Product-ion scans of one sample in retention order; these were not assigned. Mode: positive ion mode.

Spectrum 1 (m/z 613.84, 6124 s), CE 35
30-100%: [358.11, 357.25, 595.85, 275.38, 269.99, 314.93, 481.74, 448.04, 371.83, 489.85]
10-30%: [356.03, 359.27, 596.55, 597.30]

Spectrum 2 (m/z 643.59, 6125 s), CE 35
30-100%: [626.44, 608.09, 434.13, 625.10, 537.21, 574.45, 573.36, 607.26, 528.47, 309.18, 555.13, 295.33]
10-30%: [612.57, 577.03]

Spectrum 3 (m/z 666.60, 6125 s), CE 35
30-100%: [649.83, 649.08, 391.21, 639.38, 596.85, 290.47]
10-30%: [631.67, 203.27, 463.52, 602.63, 621.54, 609.14, 618.79, 194.80]

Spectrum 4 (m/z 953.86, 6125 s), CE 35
30-100%: [937.93, 935.67, 936.70, 832.25, 934.70, 567.10, 477.34, 703.57]
10-30%: [464.13, 904.27, 431.27, 329.28, 508.08, 521.83]

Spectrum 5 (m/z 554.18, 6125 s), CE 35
30-100%: [536.41, 537.18]
10-30%: [523.38, 370.87, 535.39, 479.33, 517.64, 286.96, 391.47]
0-10%: [307.09, 507.49, 225.28, 466.29, 419.42]

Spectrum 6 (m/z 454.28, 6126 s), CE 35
30-100%: [436.12]
10-30%: [259.42, 422.29, 405.15, 167.44, 393.95, 412.43, 227.29, 353.64]
0-10%: [154.86, 284.93, 381.01, 198.73, 215.11]

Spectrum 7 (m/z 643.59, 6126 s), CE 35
30-100%: [584.69, 625.59, 608.23, 605.07, 623.07, 612.43, 590.21, 597.76, 462.29, 464.51]
10-30%: [567.99, 585.72, 324.48, 555.04]

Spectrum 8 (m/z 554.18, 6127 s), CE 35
30-100%: [537.24, 536.48, 535.43, 371.11]
10-30%: [519.21, 496.37, 523.18, 505.11, 522.08, 419.14, 373.33, 421.16, 495.34]
0-10%: [345.41]

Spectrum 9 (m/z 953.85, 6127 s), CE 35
30-100%: [936.37, 937.71, 832.55]
10-30%: [891.93, 935.29, 938.33, 432.51, 657.43, 361.41, 831.27, 926.11, 463.00, 431.12, 420.14]

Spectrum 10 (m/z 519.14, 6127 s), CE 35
30-100%: [502.98, 281.21]
0-10%: [415.08, 466.36, 377.10, 473.58, 321.99, 500.40, 519.24, 501.43, 459.18, 321.08]

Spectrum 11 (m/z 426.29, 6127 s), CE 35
30-100%: [408.29, 390.86, 385.20, 352.20]
10-30%: [409.43, 315.22, 349.10, 388.37, 243.26, 197.19, 133.05, 371.21, 377.07, 129.86]

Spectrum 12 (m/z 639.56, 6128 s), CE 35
30-100%: [611.63, 621.47, 371.32, 389.34, 406.92, 368.62]
10-30%: [608.16, 249.44, 583.06, 373.10]
0-10%: [369.50, 408.49, 603.60, 593.35]

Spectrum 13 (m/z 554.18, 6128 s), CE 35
30-100%: [536.68, 370.99, 535.62, 537.47, 522.86]
10-30%: [518.95, 523.59, 493.64, 344.91, 505.35, 271.34, 421.28, 509.12]
0-10%: [452.42]

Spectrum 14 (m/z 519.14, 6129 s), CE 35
30-100%: [281.10, 503.06]
10-30%: [298.83]
0-10%: [501.06, 221.20, 415.17, 231.49, 238.78, 265.12, 478.26, 403.26]

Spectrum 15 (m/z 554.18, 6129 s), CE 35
30-100%: [537.34, 372.18, 536.42, 523.30, 509.28]
10-30%: [538.21, 419.17, 412.11, 357.12, 383.58, 371.07, 505.53, 255.23]
0-10%: [195.20]

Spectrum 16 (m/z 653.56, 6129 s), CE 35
30-100%: [599.44, 635.68, 617.32, 383.49, 622.46, 591.29, 543.72, 401.28, 443.49, 513.81, 425.57, 265.14, 585.64, 207.23]

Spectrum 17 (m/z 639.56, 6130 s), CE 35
30-100%: [611.51, 621.55, 406.81, 389.22, 371.31]
10-30%: [369.28, 373.50, 249.33, 622.62]
0-10%: [402.16, 620.66, 370.66, 204.99, 203.12]

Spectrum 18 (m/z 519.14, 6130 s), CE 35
30-100%: [502.99, 281.10]
0-10%: [298.78, 415.16, 501.44]

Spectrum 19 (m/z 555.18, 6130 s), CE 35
30-100%: [537.15]
10-30%: [372.24, 371.58, 519.93, 522.98, 505.33]
0-10%: [518.73, 538.05, 466.72, 336.40, 427.38, 345.16, 403.26, 287.18]

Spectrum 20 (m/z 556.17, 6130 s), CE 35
30-100%: [538.38, 537.50, 520.75]
10-30%: [373.05, 507.34, 331.00, 471.45, 506.58, 539.14, 433.11, 525.10]
0-10%: [347.13, 356.06, 470.70]

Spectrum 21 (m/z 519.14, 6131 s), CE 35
30-100%: [503.99, 282.14]
10-30%: [281.19]
0-10%: [415.15, 502.84, 299.55, 501.44, 420.73, 223.85, 297.18, 267.39, 227.09]

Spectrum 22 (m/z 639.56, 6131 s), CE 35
30-100%: [611.60, 621.49, 371.34, 389.35]
10-30%: [407.22, 579.38, 429.82, 369.47, 622.11, 604.54, 571.94, 506.93, 215.41, 373.27]

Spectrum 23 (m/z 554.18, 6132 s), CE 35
30-100%: [537.09, 538.05, 372.15]
10-30%: [519.84, 371.07, 505.41, 225.40, 536.06, 509.64, 508.56, 419.74]
0-10%: [345.79, 322.70, 473.47]

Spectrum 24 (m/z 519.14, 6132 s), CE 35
30-100%: [503.97, 282.17, 281.07]
0-10%: [299.50, 501.36, 502.46, 471.16, 415.05, 459.50, 484.73, 474.16]

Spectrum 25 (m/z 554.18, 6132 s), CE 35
30-100%: [537.23, 538.13, 371.87, 520.99]
10-30%: [519.43, 345.55, 296.21, 397.54, 497.42, 471.73, 524.56, 415.42, 373.16, 453.46]

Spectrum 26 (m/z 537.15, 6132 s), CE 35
30-100%: [487.80, 428.38, 519.35, 520.11, 478.30, 469.54, 479.24, 518.48, 407.27, 450.82, 439.64, 405.70]
10-30%: [267.41]

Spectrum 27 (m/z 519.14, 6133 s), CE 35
30-100%: [504.09, 282.11]
10-30%: [281.18]
0-10%: [341.54, 503.35, 415.47, 471.08, 300.01, 299.21]

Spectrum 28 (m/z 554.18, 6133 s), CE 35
30-100%: [538.37, 373.01, 537.63, 521.38, 524.16]
10-30%: [512.68, 520.29, 363.44, 289.30, 507.29, 225.26, 434.84, 261.17, 355.08]

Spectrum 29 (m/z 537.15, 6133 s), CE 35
30-100%: [492.34, 442.83, 441.93, 519.44, 521.22, 501.33, 456.51, 514.33, 177.13, 435.40, 469.59]
10-30%: [512.14, 518.36, 487.12]

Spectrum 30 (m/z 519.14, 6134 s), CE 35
30-100%: [504.90, 281.14, 283.08]
10-30%: [282.00]
0-10%: [471.26, 503.41, 300.58, 299.82, 443.65, 477.50, 407.17, 308.83]

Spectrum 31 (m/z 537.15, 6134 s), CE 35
30-100%: [519.32]
10-30%: [286.99, 492.74, 461.42, 364.98, 282.42, 395.22, 333.16, 323.05, 507.50]
0-10%: [417.33, 491.46, 424.42, 281.27]

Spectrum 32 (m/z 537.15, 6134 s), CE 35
30-100%: [491.39, 392.33, 518.65, 281.62, 375.22, 480.34, 423.82, 504.46, 500.57]
10-30%: [509.66, 473.42, 501.26, 287.04, 505.80]

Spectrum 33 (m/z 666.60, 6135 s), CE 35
30-100%: [550.43, 616.82, 373.17, 612.54]
10-30%: [319.12, 433.11, 309.47, 579.50, 540.69, 596.43, 480.31, 617.59, 650.05]
0-10%: [635.41]

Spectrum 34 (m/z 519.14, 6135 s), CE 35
30-100%: [504.94, 283.06]
10-30%: [281.06, 282.32]
0-10%: [417.15, 300.77, 343.07, 299.01]

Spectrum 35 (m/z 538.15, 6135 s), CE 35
30-100%: [520.18, 394.44, 493.41, 457.19, 466.33, 317.58, 519.34, 491.85]
10-30%: [494.55, 259.49, 325.45, 521.16, 481.42, 269.33]

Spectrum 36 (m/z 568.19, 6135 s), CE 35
30-100%: [371.05]
10-30%: [549.41, 518.93, 355.22]
0-10%: [223.01, 500.38, 523.38, 503.17, 253.66, 202.74, 551.22, 452.45, 536.33]

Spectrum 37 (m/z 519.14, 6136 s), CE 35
30-100%: [504.95, 283.13]
10-30%: [281.07, 282.09]
0-10%: [298.66, 299.84, 300.89, 503.67, 417.10, 343.07, 471.28]

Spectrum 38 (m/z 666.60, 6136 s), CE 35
30-100%: [649.46, 629.83, 606.61, 635.49, 648.52, 632.10, 417.46, 331.21, 594.59, 311.35, 271.05]
10-30%: [599.11, 563.03, 472.35]

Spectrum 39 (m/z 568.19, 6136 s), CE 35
30-100%: [370.98]
10-30%: [355.04, 535.87]
0-10%: [519.16, 463.38, 551.22, 249.11, 549.30, 495.49]

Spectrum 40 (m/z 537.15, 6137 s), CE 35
30-100%: [519.45, 444.79, 355.10, 349.28, 382.32, 502.40, 438.89, 435.95]
10-30%: [265.33, 329.52, 294.54, 319.32, 449.32, 311.12]

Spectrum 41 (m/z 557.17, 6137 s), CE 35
30-100%: [539.42, 507.29, 399.08, 372.97, 371.80, 358.28, 374.03, 538.48, 434.95]
10-30%: [492.28, 267.37, 525.38, 520.62, 522.14]

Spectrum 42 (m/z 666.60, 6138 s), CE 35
30-100%: [635.22, 599.65, 495.20, 305.24, 462.40, 634.57, 649.64, 596.28, 617.20, 620.92]
10-30%: [647.92, 579.42, 625.41, 311.24]

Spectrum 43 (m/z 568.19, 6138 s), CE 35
30-100%: [371.01]
10-30%: [355.10, 518.95, 550.75]
0-10%: [451.43, 281.13, 549.59, 444.99, 433.42, 353.27, 537.25, 467.19, 223.17]

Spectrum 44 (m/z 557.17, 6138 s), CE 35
30-100%: [539.67, 374.09, 507.51, 287.18, 372.09, 372.88, 537.95, 268.18, 434.79, 526.20]
10-30%: [347.40, 169.06, 437.36, 427.47]

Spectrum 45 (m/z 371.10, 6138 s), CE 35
30-100%: [355.09]
0-10%: [353.24]

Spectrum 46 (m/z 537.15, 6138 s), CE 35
30-100%: [520.80, 503.58, 521.70, 493.61, 489.12, 523.42, 359.07, 507.11, 371.03, 478.31, 470.82]
10-30%: [416.98, 360.42, 319.30]

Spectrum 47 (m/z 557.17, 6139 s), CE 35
30-100%: [539.24, 538.18]
10-30%: [493.47, 507.17, 233.02, 374.03, 430.40, 284.12, 309.07, 489.18]
0-10%: [539.85, 525.04, 400.62, 421.45]

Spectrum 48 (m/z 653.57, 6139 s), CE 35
30-100%: [635.76, 383.28, 653.31, 443.54, 465.25, 229.03, 469.05, 604.20]
10-30%: [529.53, 636.53, 565.35, 617.96, 401.28, 355.40]

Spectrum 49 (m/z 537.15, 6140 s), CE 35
30-100%: [409.34, 521.58, 488.92, 498.31, 520.63, 489.54, 269.15, 437.10, 519.98, 387.59, 507.78]
10-30%: [480.43, 345.41, 413.23]

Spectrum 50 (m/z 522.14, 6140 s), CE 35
30-100%: [505.95, 284.04]
10-30%: [282.18, 281.25, 283.09, 503.36, 301.10]
0-10%: [245.13, 331.24, 454.46, 413.57, 485.54, 437.49, 354.71]

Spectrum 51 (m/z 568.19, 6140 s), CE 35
30-100%: [370.99, 372.05]
10-30%: [355.13, 537.17, 519.25, 550.78, 356.21, 519.92, 551.48]
0-10%: [504.06, 445.24, 509.51, 541.04, 223.07]

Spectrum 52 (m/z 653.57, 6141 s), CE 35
30-100%: [599.86, 635.58, 425.57, 345.29, 387.21, 625.33, 445.41, 617.82]
10-30%: [455.57, 371.23, 522.15, 327.43, 388.86, 636.46]

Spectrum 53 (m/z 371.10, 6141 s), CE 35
30-100%: [355.03]
0-10%: [353.36]

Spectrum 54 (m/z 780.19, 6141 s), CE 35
30-100%: [779.79, 412.65, 721.34, 363.31, 726.55, 297.52, 625.02]
10-30%: [743.80, 449.44, 312.95, 744.69, 705.52, 763.35, 716.29]

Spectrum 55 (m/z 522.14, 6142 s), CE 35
30-100%: [505.93, 282.16]
10-30%: [281.08, 284.13, 283.22, 418.12, 359.34, 504.64]
0-10%: [487.29, 275.36, 442.03, 490.33, 299.56, 456.57]

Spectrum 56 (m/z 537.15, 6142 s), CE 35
30-100%: [521.29, 520.56, 307.83, 339.14, 507.30, 428.66, 353.47, 348.83, 427.18, 481.46]
10-30%: [489.48, 464.36, 432.86, 359.31]

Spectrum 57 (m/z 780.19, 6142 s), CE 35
30-100%: [727.01, 730.63, 618.01, 576.50, 647.23]
10-30%: [763.00, 591.50, 721.44, 498.57, 598.62, 625.76, 389.67, 657.42, 504.94]

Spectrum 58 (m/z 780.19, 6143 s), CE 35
30-100%: [727.88, 763.25, 552.65, 637.59, 746.78, 749.34, 713.23, 695.25]
10-30%: [649.39, 669.43, 661.63, 331.37, 516.71, 726.22]

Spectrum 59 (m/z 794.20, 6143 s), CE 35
30-100%: [489.02, 726.91, 710.84, 505.05]
10-30%: [562.97, 357.15, 415.06, 280.97, 325.39, 401.14, 354.99, 589.55, 475.13, 284.84]

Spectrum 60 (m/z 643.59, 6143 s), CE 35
30-100%: [627.17, 626.41, 261.49, 335.46, 581.10, 375.93, 598.48, 187.29, 585.17, 580.44, 534.53]
10-30%: [315.94, 287.41, 288.14]

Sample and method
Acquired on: LTQ-FT (Thermo Fisher Scientific)
Run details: a blank or control run
Dataset: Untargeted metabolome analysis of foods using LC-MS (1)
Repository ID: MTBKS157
